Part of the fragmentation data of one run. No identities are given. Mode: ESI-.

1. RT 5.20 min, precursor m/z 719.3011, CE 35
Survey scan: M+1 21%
mz[719.2995] = 1.000
mz[401.8830] = 0.160
mz[568.0363] = 0.150
mz[85.9753] = 0.149
mz[544.4388] = 0.149
mz[53.0435] = 0.147
mz[388.9983] = 0.141
mz[435.5234] = 0.136
mz[195.9622] = 0.133
mz[220.9705] = 0.131
mz[60.9731] = 0.128
mz[81.9133] = 0.128

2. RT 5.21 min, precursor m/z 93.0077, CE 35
mz[58.1160] = 1.000
mz[72.7047] = 0.985
mz[63.8762] = 0.982
mz[79.4447] = 0.922
mz[59.3185] = 0.844
mz[74.5673] = 0.833
mz[59.1838] = 0.817

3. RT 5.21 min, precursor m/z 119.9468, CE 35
mz[61.9880] = 1.000
mz[80.4305] = 0.085
mz[59.7694] = 0.082
mz[57.5172] = 0.072

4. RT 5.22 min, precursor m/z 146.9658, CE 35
mz[61.9881] = 1.000

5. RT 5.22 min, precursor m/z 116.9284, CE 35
mz[99.9255] = 1.000
mz[116.9282] = 0.689
mz[73.0290] = 0.127
mz[87.0526] = 0.036
mz[104.9919] = 0.036

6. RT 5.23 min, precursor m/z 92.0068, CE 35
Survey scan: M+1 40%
mz[50.7646] = 1.000
mz[59.1343] = 0.857
mz[68.7821] = 0.792

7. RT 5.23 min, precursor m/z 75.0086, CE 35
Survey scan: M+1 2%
mz[75.0085] = 1.000
mz[65.7655] = 0.196
mz[58.7163] = 0.182
mz[69.9801] = 0.177

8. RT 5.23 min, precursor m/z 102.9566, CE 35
mz[76.1861] = 1.000
mz[86.8046] = 0.858
mz[59.0134] = 0.849
mz[72.8146] = 0.842
mz[76.6917] = 0.842
mz[70.7168] = 0.769

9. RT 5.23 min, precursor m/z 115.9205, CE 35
mz[99.9253] = 1.000
mz[101.9094] = 0.394
mz[72.6144] = 0.386
mz[77.4664] = 0.380
mz[61.5825] = 0.342
mz[79.9690] = 0.339
mz[91.5644] = 0.334
mz[95.7719] = 0.314
mz[104.6942] = 0.292

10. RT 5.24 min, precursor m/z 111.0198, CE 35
mz[50.7917] = 1.000
mz[62.7255] = 0.957
mz[73.0979] = 0.951
mz[111.0198] = 0.922
mz[103.0077] = 0.910
mz[56.8617] = 0.863
mz[81.4029] = 0.859
mz[67.1340] = 0.833
mz[59.6238] = 0.797
mz[64.2672] = 0.769
mz[57.3381] = 0.750

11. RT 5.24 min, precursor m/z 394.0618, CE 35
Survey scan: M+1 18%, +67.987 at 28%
mz[177.0413] = 1.000
mz[309.0838] = 0.939
mz[279.8559] = 0.866
mz[61.9878] = 0.851
mz[146.9382] = 0.771
mz[135.0307] = 0.719
mz[149.8476] = 0.435
mz[164.1960] = 0.413

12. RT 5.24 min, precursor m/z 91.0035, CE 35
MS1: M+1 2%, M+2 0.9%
mz[51.3197] = 1.000
mz[50.9128] = 0.985
mz[80.2862] = 0.970
mz[56.8273] = 0.963
mz[54.8609] = 0.933
mz[55.6579] = 0.923
mz[52.9097] = 0.765

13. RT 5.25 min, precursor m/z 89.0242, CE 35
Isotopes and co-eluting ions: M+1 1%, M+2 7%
mz[89.0241] = 1.000
mz[77.4492] = 0.162

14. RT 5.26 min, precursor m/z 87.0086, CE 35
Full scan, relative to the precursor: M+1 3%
mz[87.0084] = 1.000
mz[53.8160] = 0.854
mz[58.7582] = 0.686
mz[56.2992] = 0.667
mz[82.9442] = 0.643

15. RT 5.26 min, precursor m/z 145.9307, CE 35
mz[61.9881] = 1.000
mz[55.7919] = 0.228
mz[106.4839] = 0.222
mz[54.0336] = 0.217
mz[63.7451] = 0.215
mz[73.1841] = 0.209
mz[84.9284] = 0.197

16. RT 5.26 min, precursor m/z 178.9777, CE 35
mz[90.9977] = 1.000
mz[134.9876] = 0.803
mz[84.9904] = 0.229
mz[135.1710] = 0.165
mz[51.0328] = 0.161
mz[92.9957] = 0.160
mz[92.9990] = 0.160
mz[58.9264] = 0.160
mz[69.9592] = 0.158

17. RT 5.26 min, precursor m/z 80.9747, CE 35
mz[65.4271] = 1.000
mz[75.6752] = 0.969
mz[77.2455] = 0.846
mz[52.1934] = 0.842
mz[51.6239] = 0.807
mz[73.0552] = 0.768
mz[66.0886] = 0.735

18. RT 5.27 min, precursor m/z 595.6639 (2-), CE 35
mz[595.6639] = 1.000
mz[78.9586] = 0.462
mz[402.9948] = 0.290
mz[158.9251] = 0.212
mz[272.9570] = 0.147
mz[111.0195] = 0.127
mz[988.9357] = 0.110
mz[51.3954] = 0.106
mz[909.5388] = 0.103
mz[323.0296] = 0.101
mz[586.6587] = 0.100
mz[119.0384] = 0.099
mz[413.9298] = 0.097
mz[287.2498] = 0.096

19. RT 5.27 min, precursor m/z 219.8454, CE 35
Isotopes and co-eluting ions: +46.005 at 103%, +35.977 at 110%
mz[149.9985] = 1.000
mz[150.0052] = 0.626
mz[150.0118] = 0.551
mz[163.8517] = 0.534
mz[105.9711] = 0.504
mz[183.8968] = 0.462
mz[53.0326] = 0.408

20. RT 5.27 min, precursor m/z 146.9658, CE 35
mz[61.9881] = 1.000

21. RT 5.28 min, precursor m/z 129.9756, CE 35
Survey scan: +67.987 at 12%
mz[61.9881] = 1.000
mz[53.8977] = 0.012
mz[71.0895] = 0.012
mz[123.0177] = 0.011

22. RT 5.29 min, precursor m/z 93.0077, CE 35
mz[67.3849] = 1.000
mz[72.0639] = 0.894
mz[50.0726] = 0.794
mz[54.8051] = 0.750

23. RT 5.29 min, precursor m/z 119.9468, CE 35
mz[61.9881] = 1.000
mz[94.3851] = 0.087
mz[100.8082] = 0.084
mz[86.7798] = 0.084
mz[83.6595] = 0.079
mz[100.4534] = 0.077
mz[94.3502] = 0.077
mz[53.5359] = 0.075
mz[68.5336] = 0.073
mz[96.5941] = 0.072

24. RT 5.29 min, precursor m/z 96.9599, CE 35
mz[96.9597] = 1.000
mz[78.9587] = 0.688
mz[79.9570] = 0.454
mz[68.8859] = 0.080

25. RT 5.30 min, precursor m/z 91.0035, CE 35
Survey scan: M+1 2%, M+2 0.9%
mz[63.2645] = 1.000
mz[69.6289] = 0.880
mz[69.0380] = 0.742
mz[55.1009] = 0.709
mz[62.6994] = 0.682
mz[64.2485] = 0.671
mz[64.5221] = 0.653

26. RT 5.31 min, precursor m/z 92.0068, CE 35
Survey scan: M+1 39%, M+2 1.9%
mz[72.4913] = 1.000
mz[51.1321] = 0.863
mz[87.0268] = 0.851
mz[85.2498] = 0.780
mz[68.7855] = 0.776
mz[52.9178] = 0.761
mz[50.2151] = 0.758
mz[52.5169] = 0.752
mz[76.0320] = 0.743
mz[53.2729] = 0.730

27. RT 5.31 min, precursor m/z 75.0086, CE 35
mz[75.0085] = 1.000
mz[58.0175] = 0.212
mz[52.6387] = 0.211
mz[60.5538] = 0.200

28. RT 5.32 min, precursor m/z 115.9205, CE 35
mz[99.9254] = 1.000
mz[115.9203] = 0.854
mz[58.3537] = 0.511
mz[65.5720] = 0.469
mz[61.5013] = 0.452
mz[68.1687] = 0.446
mz[62.5099] = 0.429
mz[50.8704] = 0.403
mz[53.4456] = 0.402
mz[74.5179] = 0.402

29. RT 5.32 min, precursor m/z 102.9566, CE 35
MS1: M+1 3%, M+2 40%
mz[69.5862] = 1.000
mz[73.4588] = 0.927
mz[54.0396] = 0.925
mz[100.6733] = 0.905
mz[56.7957] = 0.858
mz[90.9033] = 0.831
mz[52.3194] = 0.771

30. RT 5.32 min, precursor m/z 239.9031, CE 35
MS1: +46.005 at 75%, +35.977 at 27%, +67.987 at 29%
mz[187.0166] = 1.000
mz[52.0630] = 0.950
mz[72.0758] = 0.855
mz[54.8961] = 0.779
mz[60.9649] = 0.763

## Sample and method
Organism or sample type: Vibrio cholerae
Instrument: Thermo Fusion Orbitrap
Material: bacterial cells
Strain: N16961 background
Method: rp neg
Sample: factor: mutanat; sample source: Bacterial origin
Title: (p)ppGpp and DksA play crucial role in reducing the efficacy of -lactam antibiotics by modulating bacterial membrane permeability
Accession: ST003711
